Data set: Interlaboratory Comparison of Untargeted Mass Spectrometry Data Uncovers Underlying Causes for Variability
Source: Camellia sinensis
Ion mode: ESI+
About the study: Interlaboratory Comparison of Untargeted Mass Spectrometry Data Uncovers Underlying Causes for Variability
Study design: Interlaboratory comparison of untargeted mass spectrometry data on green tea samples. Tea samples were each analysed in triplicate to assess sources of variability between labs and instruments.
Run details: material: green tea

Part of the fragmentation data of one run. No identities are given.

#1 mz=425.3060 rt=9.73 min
83.087:31 95.086:28 97.101:24 161.132:21 239.238:26 271.207:71 301.139:80 315.124:50 324.326:19 341.015:50 343.133:36 365.196:161 366.200:27 385.178:999 386.183:225 387.186:38 409.352:29

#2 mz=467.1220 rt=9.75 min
385.179:999 386.181:259 425.209:130

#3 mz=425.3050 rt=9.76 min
83.086:23 95.086:30 97.102:20 109.102:32 167.105:22 271.207:117 272.209:36 287.199:67 301.142:68 315.122:34 341.018:48 343.132:35 365.194:131 366.198:27 385.179:999 386.182:216 387.176:61 409.347:55

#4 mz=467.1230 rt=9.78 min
385.179:999 386.182:190 425.217:113 425.324:115

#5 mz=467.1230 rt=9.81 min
385.179:999 386.182:207 425.214:86

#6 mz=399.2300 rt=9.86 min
57.069:224 83.087:216 156.139:999 199.074:813 243.071:402 283.262:617 299.160:517 300.145:298 311.295:574 357.145:532

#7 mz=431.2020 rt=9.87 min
57.070:146 85.100:327 149.025:199 156.140:416 210.092:320 211.100:158 243.072:999 244.079:804 245.076:161 311.296:369 312.300:138 321.146:231 355.285:218 367.239:675 368.239:191 393.300:163

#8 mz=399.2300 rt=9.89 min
57.071:177 83.086:161 101.096:143 156.140:435 171.135:221 180.903:112 185.085:115 199.074:999 243.073:268 283.263:531 296.290:172 296.305:157 299.163:426 311.295:418 357.148:467 358.153:310

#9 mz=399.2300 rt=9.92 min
83.087:180 101.096:255 129.016:127 156.140:320 164.929:229 171.139:264 180.903:248 185.083:195 199.074:999 243.068:176 283.263:975 284.268:138 296.300:345 299.164:566 311.295:551 357.145:688 358.150:643 359.141:130

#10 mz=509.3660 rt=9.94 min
197.079:110 226.217:108 254.248:115 329.167:128 371.165:590 385.177:348 385.292:188 467.349:889 468.352:693 469.327:999 470.330:222 471.273:130 471.319:277 471.346:176 473.357:179 475.331:113

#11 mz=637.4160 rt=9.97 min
133.086:366 283.265:696 311.294:649 381.153:381 463.307:568 491.335:999 492.339:293 552.272:879 553.278:479 593.276:321 607.259:366 620.617:256 623.505:358

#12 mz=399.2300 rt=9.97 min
57.070:273 83.086:139 101.097:201 143.011:207 156.138:317 164.931:161 180.906:143 199.072:999 243.073:130 283.264:628 296.299:190 299.162:526 300.861:124 311.294:389 353.313:124 357.149:641 358.151:375 380.354:236

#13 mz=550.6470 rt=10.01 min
313.176:999 371.164:470 385.181:651 509.302:601 535.457:524

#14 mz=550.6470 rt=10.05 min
313.177:470 371.157:658 385.173:535 509.316:999

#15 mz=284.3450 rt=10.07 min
105.849:999 164.933:908 240.234:595

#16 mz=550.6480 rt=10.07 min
89.060:694 313.183:932 385.175:999 511.335:815 511.386:692 535.456:591

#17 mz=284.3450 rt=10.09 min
88.075:834 88.082:388 102.093:679 116.108:414 164.929:764 240.234:999

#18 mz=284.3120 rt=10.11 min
88.076:999 102.092:500

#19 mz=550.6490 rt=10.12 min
133.086:442 313.182:999 371.165:610 385.175:851 511.342:593

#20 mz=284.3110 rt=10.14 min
88.077:999 102.093:854

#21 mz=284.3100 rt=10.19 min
164.929:999 240.225:567 240.238:509 268.981:751

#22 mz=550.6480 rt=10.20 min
133.087:471 313.181:999 371.166:638 385.176:605

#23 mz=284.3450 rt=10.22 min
88.077:772 102.092:694 164.931:999 240.231:821

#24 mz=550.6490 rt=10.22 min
89.059:250 133.091:250 313.181:999 509.387:261 511.490:321 535.454:258

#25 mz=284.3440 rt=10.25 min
88.077:644 164.932:999 240.234:730

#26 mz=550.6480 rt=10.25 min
89.059:335 177.111:336 313.180:999 371.162:316 385.185:307 511.492:424

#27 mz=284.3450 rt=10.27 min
164.932:999 240.231:960

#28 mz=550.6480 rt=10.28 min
133.087:381 313.180:999 314.184:322 371.165:333

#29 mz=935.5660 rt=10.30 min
142.039:115 839.569:999 840.542:140 840.578:206 853.453:239 919.563:118

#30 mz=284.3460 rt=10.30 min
240.235:999

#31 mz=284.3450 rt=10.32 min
164.929:999 240.230:849

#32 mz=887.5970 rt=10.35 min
575.270:63 591.260:999 592.263:462 608.261:201 609.272:607 610.274:310 627.455:136 645.470:109 733.385:120 773.417:183 835.451:64 853.473:248 854.477:139 869.555:525 870.563:363 871.484:162 871.561:129 872.485:83

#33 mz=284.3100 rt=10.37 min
283.265:15 284.118:5 284.296:999 284.333:430

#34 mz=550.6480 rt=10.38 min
83.085:166 89.061:221 109.101:123 133.090:177 144.076:107 177.112:111 188.107:111 313.181:999 314.181:135 371.164:111 385.180:206 509.480:102

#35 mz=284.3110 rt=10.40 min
283.264:23 284.120:5 284.295:917 284.331:999

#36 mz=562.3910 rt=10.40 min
164.934:181 385.177:227 503.244:999 504.240:198 518.836:210 520.442:347 521.253:294 522.567:278 523.343:892 524.337:286 525.349:193 525.377:270 525.498:180

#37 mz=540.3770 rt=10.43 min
371.164:999

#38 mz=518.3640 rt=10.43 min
517.372:25 517.452:14 518.343:999 518.410:34 518.454:11 518.845:573

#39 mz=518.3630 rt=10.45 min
517.371:26 517.453:9 518.271:6 518.342:999 518.409:37 518.458:7 518.844:559

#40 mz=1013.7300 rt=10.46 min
927.643:999

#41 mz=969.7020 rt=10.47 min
969.571:14 969.669:999 969.762:27

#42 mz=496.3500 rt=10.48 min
371.165:999

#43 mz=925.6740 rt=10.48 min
925.542:16 925.643:999 925.733:34

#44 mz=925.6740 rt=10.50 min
925.542:14 925.643:999 925.735:27

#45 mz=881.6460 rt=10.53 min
881.530:7 881.616:999 881.709:25

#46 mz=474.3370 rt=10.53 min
286.835:163 307.110:150 357.146:330 363.173:999 364.174:229 419.235:251 433.180:177

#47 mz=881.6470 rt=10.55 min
881.528:15 881.617:999 881.706:31

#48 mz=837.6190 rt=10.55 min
837.498:8 837.590:999 837.678:27

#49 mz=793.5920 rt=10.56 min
793.483:11 793.564:999 793.649:32

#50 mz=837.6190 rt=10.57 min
837.505:8 837.590:999 837.676:32

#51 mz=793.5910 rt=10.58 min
793.483:10 793.564:999 793.650:28

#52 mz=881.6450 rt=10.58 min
605.239:742 607.252:384 795.571:999 796.559:314

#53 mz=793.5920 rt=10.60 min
793.481:11 793.564:999 793.648:30

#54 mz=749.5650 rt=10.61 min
749.458:11 749.538:999 749.622:31

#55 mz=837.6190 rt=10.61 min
613.476:678 751.542:999

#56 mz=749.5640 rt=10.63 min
748.560:5 749.463:8 749.537:999 749.620:32

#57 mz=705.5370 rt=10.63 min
705.438:8 705.511:999 705.592:34

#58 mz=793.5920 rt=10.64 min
792.555:11 793.562:999 793.649:23

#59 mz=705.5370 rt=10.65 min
705.436:10 705.512:999 705.592:34

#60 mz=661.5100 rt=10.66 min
607.385:999
